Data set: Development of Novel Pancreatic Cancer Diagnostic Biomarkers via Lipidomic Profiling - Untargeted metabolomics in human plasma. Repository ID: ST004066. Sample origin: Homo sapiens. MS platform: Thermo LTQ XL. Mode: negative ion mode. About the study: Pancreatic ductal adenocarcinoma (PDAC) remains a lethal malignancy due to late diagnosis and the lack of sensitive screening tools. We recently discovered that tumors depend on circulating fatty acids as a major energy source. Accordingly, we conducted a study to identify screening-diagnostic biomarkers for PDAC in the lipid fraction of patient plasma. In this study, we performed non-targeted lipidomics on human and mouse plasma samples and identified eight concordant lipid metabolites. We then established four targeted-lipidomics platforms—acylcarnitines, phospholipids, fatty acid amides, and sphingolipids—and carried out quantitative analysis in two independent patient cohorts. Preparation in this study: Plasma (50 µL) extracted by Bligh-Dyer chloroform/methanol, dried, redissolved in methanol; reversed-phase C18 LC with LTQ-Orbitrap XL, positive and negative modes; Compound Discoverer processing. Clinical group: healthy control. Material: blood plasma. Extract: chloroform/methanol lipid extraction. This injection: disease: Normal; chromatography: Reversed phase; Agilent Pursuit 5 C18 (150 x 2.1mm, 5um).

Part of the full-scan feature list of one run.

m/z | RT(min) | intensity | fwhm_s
239.1 | 1.75 | 2.7e5 | 7
257.8 | 1.85 | 2.5e5 | 10
255.8 | 1.85 | 2.2e5 | 11
219.8 | 1.85 | 1.6e5 | 10
154.9 | 1.85 | 1.2e5 | 30
150.9 | 1.86 | 1.7e5 | 20
152.9 | 1.86 | 1.5e5 | 19
187.0 | 1.88 | 1.2e5 | 49
89.0 | 1.90 | 1.4e5 | 9
160.9 | 1.97 | 6.9e4 | 3
293.2 | 2.01 | 6.0e5 | 9
191.1 | 2.01 | 5.7e5 | 8
329.2 | 2.01 | 1.4e5 | 8
166.9 | 2.09 | 6.8e4 | 3
97.0 | 2.14 | 9.2e4 | 17
119.9 | 2.14 | 7.0e4 | 4
344.0 | 2.14 | 6.1e4 | 19
91.0 | 2.18 | 1.0e6 | 3
164.9 | 2.18 | 2.7e5 | 69
170.9 | 2.18 | 1.8e5 | 39
141.0 | 2.18 | 1.5e5 | 19
232.9 | 2.18 | 1.2e5 | 50
160.9 | 2.18 | 1.1e5 | 14
169.0 | 2.18 | 1.1e5 | 65
213.0 | 2.19 | 2.0e5 | 98
166.9 | 2.26 | 6.4e4 | 10
119.9 | 2.33 | 6.8e4 | 11
213.1 | 2.41 | 6.6e4 | 4
267.1 | 2.44 | 1.1e5 | 7
175.0 | 2.48 | 3.9e5 | 71
242.9 | 2.48 | 1.7e5 | 59
105.0 | 2.49 | 2.1e5 | 77
97.0 | 2.49 | 8.9e4 | 16
155.0 | 2.51 | 5.2e4 | 5
91.0 | 2.55 | 9.5e5 | 4
238.9 | 2.56 | 1.5e5 | 59
265.1 | 2.63 | 2.9e5 | 11
91.0 | 2.65 | 6.9e5 | 9
297.2 | 2.67 | 1.6e5 | 15
233.2 | 2.68 | 3.1e5 | 8
